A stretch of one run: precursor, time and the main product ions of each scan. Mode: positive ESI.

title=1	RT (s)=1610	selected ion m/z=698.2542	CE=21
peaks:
698.252 / 999
221.085 / 678
295.104 / 472
369.122 / 242
239.095 / 241
126.046 / 219
326.974 / 200
346.863 / 197
668.519 / 192
225.043 / 192
88.873 / 176
99.999 / 172

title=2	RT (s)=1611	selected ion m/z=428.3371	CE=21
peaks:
359.030 / 999
428.338 / 910
336.326 / 824
319.300 / 600
382.331 / 460
88.056 / 445
115.909 / 422
210.866 / 416
54.076 / 404

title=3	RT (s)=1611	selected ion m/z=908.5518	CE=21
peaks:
908.549 / 999
133.086 / 160
874.030 / 158
736.735 / 140
105.070 / 137
240.139 / 132
355.068 / 131
469.492 / 131
673.390 / 124
109.149 / 124
236.006 / 122
258.896 / 118

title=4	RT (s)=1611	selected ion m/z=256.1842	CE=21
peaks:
256.184 / 999
194.009 / 97

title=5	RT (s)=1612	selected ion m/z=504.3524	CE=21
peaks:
102.128 / 999
241.111 / 206
116.971 / 198
432.659 / 185
140.859 / 178
124.958 / 172
178.861 / 167
168.816 / 166
243.907 / 164

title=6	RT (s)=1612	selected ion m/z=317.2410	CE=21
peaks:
102.128 / 999
299.162 / 158
274.698 / 147
62.022 / 123
53.962 / 114

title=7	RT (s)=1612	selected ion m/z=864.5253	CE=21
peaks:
864.529 / 999
105.070 / 284
133.086 / 217
758.048 / 198
398.141 / 152
511.827 / 146
412.301 / 145
358.972 / 145
444.924 / 144
381.758 / 143
176.205 / 143
441.071 / 141
151.983 / 138
122.165 / 133

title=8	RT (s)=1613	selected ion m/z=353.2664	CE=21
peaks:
353.267 / 999
203.086 / 203
80.948 / 119
158.965 / 37
60.895 / 37
174.081 / 33
158.170 / 33

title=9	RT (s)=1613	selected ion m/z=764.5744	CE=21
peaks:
102.128 / 999
764.574 / 362
158.965 / 138
121.035 / 92
411.012 / 90
115.950 / 89
475.932 / 86
94.925 / 86
134.083 / 84
108.915 / 78
566.851 / 78
220.061 / 77
543.038 / 77

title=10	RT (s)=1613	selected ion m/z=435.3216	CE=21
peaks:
435.326 / 999
279.296 / 990
222.058 / 878
181.080 / 835
413.338 / 789
186.796 / 752
71.028 / 743
53.925 / 733
324.682 / 733
391.338 / 717
55.070 / 716
65.002 / 703
431.219 / 698
220.169 / 686

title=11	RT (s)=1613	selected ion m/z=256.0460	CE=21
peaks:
256.263 / 999
256.184 / 60
256.046 / 12

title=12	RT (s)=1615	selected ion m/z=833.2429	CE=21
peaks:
355.071 / 999
747.491 / 861
357.068 / 680
359.027 / 568
356.071 / 440
301.061 / 407
221.085 / 398
268.735 / 366
299.065 / 354
159.151 / 346
293.727 / 331
486.950 / 305
208.829 / 303

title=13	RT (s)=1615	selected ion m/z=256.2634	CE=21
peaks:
256.263 / 999
88.076 / 5

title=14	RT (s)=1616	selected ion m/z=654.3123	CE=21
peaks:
511.438 / 999
463.671 / 982
151.402 / 969
144.640 / 929
188.298 / 905
112.382 / 889
91.562 / 853
163.525 / 830

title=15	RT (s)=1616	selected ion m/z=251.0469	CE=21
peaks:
251.047 / 999
206.804 / 15
191.144 / 13
233.038 / 13
68.098 / 13

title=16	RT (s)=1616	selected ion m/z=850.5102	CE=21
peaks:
850.508 / 999
443.171 / 562
555.294 / 225
609.232 / 213
591.222 / 185
499.233 / 183
650.479 / 92
313.250 / 84
570.621 / 81

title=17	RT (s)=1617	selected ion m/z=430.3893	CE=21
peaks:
158.964 / 999
430.389 / 713
311.294 / 480
64.977 / 121
360.028 / 77
208.954 / 75
231.797 / 71
180.951 / 66
141.874 / 65
271.213 / 59

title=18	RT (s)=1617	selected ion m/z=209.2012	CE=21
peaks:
209.201 / 999
149.023 / 34
167.034 / 6

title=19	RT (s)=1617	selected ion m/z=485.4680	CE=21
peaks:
102.128 / 999
122.936 / 233
52.957 / 230
99.987 / 215
351.742 / 205

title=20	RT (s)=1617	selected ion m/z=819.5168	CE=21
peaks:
141.016 / 999
323.116 / 889
477.955 / 774
801.566 / 744
148.870 / 735

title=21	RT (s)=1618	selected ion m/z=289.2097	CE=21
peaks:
88.112 / 999
158.964 / 599
90.977 / 439
257.266 / 436
220.935 / 410
96.051 / 189
75.899 / 185
115.861 / 180
70.030 / 175

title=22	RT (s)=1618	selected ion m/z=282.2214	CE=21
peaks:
282.222 / 999
134.002 / 25
51.894 / 23

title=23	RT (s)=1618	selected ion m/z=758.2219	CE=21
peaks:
758.221 / 999
299.062 / 288
359.028 / 150
355.071 / 139
281.050 / 136
415.038 / 132
429.088 / 121
184.073 / 91
341.017 / 89
503.107 / 89
149.045 / 86
221.085 / 63
239.095 / 51
225.043 / 49
344.976 / 41
191.806 / 26
720.080 / 25
585.371 / 24
116.050 / 23
592.551 / 22
416.480 / 22
105.856 / 22

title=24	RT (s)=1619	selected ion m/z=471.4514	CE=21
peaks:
88.112 / 999
169.841 / 285
251.005 / 284
105.895 / 283

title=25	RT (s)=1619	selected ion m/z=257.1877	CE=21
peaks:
257.267 / 999
257.188 / 49
256.263 / 46

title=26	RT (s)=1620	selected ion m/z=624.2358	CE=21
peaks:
624.233 / 999
295.103 / 944
239.095 / 671
221.083 / 564
369.121 / 509
377.846 / 384
345.346 / 380

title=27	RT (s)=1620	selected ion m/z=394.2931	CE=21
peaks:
195.123 / 999
209.117 / 969
361.344 / 732
332.344 / 686
232.822 / 635

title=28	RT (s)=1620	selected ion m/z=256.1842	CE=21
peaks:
256.185 / 999
88.076 / 152

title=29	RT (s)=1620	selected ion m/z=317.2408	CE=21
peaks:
102.128 / 999
79.911 / 183
143.008 / 147

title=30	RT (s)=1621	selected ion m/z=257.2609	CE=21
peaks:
88.076 / 999

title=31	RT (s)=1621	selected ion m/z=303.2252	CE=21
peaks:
102.128 / 999
51.934 / 145
109.021 / 141

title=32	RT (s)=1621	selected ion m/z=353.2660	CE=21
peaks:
353.266 / 999
80.948 / 57
158.964 / 25
263.839 / 21
282.054 / 20
309.813 / 20

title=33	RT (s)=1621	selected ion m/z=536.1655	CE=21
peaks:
536.163 / 999
299.061 / 756
102.128 / 694
177.872 / 431
91.079 / 378
317.700 / 360
261.217 / 349
159.861 / 346
273.317 / 338
270.212 / 299

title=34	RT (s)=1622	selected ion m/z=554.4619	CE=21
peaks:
554.463 / 999
89.060 / 454
537.436 / 257
133.086 / 241
194.788 / 179
503.858 / 177
552.118 / 175
78.105 / 174
318.348 / 172
73.093 / 169

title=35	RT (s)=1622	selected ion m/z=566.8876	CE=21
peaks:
102.128 / 999
191.082 / 976
293.169 / 935
500.867 / 858
220.192 / 850
66.992 / 829
451.934 / 758

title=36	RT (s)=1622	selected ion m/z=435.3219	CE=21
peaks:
435.325 / 999
239.150 / 647
188.152 / 554
53.951 / 513
98.984 / 504
275.042 / 486
98.098 / 485
264.170 / 454
96.854 / 453

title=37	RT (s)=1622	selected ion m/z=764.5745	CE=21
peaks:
102.128 / 999
764.574 / 492
158.964 / 156
202.090 / 89
755.255 / 70
517.628 / 68
191.998 / 68
325.139 / 65
492.885 / 65
170.909 / 62

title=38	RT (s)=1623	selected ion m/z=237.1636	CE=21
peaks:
237.164 / 999
131.085 / 360
222.140 / 37
107.086 / 21
219.210 / 20
181.122 / 16
182.960 / 14
116.042 / 13

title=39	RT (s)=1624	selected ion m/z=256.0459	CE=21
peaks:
88.076 / 999

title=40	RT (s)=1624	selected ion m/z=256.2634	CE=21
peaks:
256.263 / 999
88.076 / 5

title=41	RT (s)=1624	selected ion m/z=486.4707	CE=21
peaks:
102.128 / 999
70.046 / 385
134.953 / 294
116.968 / 292
240.232 / 289
147.918 / 283
178.883 / 276
486.473 / 263
150.156 / 251

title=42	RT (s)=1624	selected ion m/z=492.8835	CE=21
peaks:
102.128 / 999
103.131 / 51
85.101 / 47
492.881 / 26
158.964 / 21

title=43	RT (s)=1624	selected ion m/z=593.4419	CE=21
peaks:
593.443 / 999
133.086 / 402
89.060 / 252
94.100 / 192
265.050 / 189
525.730 / 185
102.128 / 183
344.185 / 182
301.793 / 178
121.134 / 172
123.919 / 157

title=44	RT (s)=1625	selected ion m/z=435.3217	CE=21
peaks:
391.285 / 999
54.067 / 959
300.895 / 871
240.869 / 865
89.057 / 822
99.866 / 822
102.128 / 815
58.089 / 800
347.103 / 775
346.916 / 772

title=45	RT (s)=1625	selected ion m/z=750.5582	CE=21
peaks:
88.112 / 999
750.559 / 482
491.221 / 112
557.799 / 104
311.859 / 104
158.964 / 98
648.683 / 92
109.077 / 89

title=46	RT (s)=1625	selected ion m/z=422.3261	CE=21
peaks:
149.023 / 999
391.282 / 888
78.909 / 518
184.003 / 517
70.938 / 499
241.873 / 482

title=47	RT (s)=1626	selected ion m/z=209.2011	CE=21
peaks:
209.201 / 999
149.023 / 44
167.034 / 9

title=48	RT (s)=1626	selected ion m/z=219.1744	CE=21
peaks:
219.174 / 999
219.138 / 92
219.212 / 24
219.101 / 24
219.048 / 17

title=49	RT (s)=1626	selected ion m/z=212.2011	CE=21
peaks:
212.201 / 999
140.143 / 184
154.159 / 56
152.143 / 46
86.096 / 30
72.081 / 27
170.154 / 24
112.112 / 22
83.086 / 15
59.049 / 14
70.065 / 14
165.870 / 12

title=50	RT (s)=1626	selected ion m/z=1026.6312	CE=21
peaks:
1026.626 / 999
563.227 / 208
731.419 / 207
787.479 / 201
675.354 / 165
116.096 / 141
1009.961 / 138
415.177 / 123
714.624 / 121
223.086 / 117
525.636 / 111

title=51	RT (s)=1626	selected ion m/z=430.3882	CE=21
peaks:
158.964 / 999
430.388 / 241
60.081 / 139
64.977 / 110
98.984 / 108
311.292 / 89
66.085 / 69
305.750 / 67
77.037 / 64
81.892 / 60
88.070 / 59
139.126 / 56

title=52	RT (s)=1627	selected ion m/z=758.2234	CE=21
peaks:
758.221 / 999
299.062 / 277
359.028 / 146
429.088 / 137
415.036 / 130
281.051 / 126
503.107 / 118
149.045 / 112
355.070 / 107
184.073 / 85
221.085 / 85
341.018 / 67
239.095 / 36
295.105 / 35
523.292 / 32
490.336 / 31
569.092 / 31
486.863 / 28
680.761 / 28
225.043 / 28
530.622 / 27
286.231 / 27

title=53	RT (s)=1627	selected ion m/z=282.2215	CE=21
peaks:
282.221 / 999
202.090 / 24
277.696 / 18
192.800 / 16
247.242 / 16
203.908 / 15
104.850 / 15
129.124 / 13

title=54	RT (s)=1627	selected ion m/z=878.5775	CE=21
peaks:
878.578 / 999
527.301 / 452
471.237 / 381
415.175 / 357
581.237 / 167
619.289 / 148
675.352 / 131
731.412 / 126
563.227 / 123
749.426 / 109
637.298 / 107
583.362 / 89
693.366 / 69
217.130 / 64
479.983 / 62
350.971 / 57
430.854 / 56
683.842 / 50

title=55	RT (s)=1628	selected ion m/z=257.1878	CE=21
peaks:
257.188 / 999
195.012 / 63

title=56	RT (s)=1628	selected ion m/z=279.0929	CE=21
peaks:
149.023 / 999
167.034 / 385
279.093 / 117
71.086 / 86
57.070 / 58

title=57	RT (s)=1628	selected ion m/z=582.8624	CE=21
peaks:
569.331 / 999
351.415 / 959
532.162 / 900
303.984 / 895
346.112 / 888
90.861 / 839
536.801 / 826
139.018 / 812
553.606 / 810
334.245 / 777

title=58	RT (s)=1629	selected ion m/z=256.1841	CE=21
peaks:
256.184 / 999
194.009 / 83
88.076 / 29

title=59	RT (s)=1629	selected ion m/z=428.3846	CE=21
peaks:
359.030 / 999
428.382 / 661
68.097 / 600

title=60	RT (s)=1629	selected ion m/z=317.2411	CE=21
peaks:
102.128 / 999
285.298 / 321
299.162 / 254
132.919 / 252
268.740 / 252
188.959 / 213
293.753 / 206
148.075 / 200

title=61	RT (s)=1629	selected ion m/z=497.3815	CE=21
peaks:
497.384 / 999
202.090 / 204
93.960 / 113

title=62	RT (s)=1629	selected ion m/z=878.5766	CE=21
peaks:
527.300 / 999
528.300 / 909
415.175 / 864
732.417 / 817
472.241 / 778
92.927 / 684
162.923 / 679
465.258 / 641

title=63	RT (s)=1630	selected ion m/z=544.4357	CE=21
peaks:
227.083 / 999
80.948 / 721
72.954 / 650
223.111 / 650
214.844 / 638
158.964 / 636
182.208 / 606
62.033 / 603
68.891 / 594
180.909 / 589
75.034 / 576
303.160 / 537

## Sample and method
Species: Homo sapiens; human cytomegalovirus
Mass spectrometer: Thermo Orbitrap Exploris 240
Material: cultured primary fibroblast cells
Strain: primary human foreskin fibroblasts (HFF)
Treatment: HCMV infection with vehicle (water)
Time: 72 hours post infection
Method: positive mode, reversed phase C18
This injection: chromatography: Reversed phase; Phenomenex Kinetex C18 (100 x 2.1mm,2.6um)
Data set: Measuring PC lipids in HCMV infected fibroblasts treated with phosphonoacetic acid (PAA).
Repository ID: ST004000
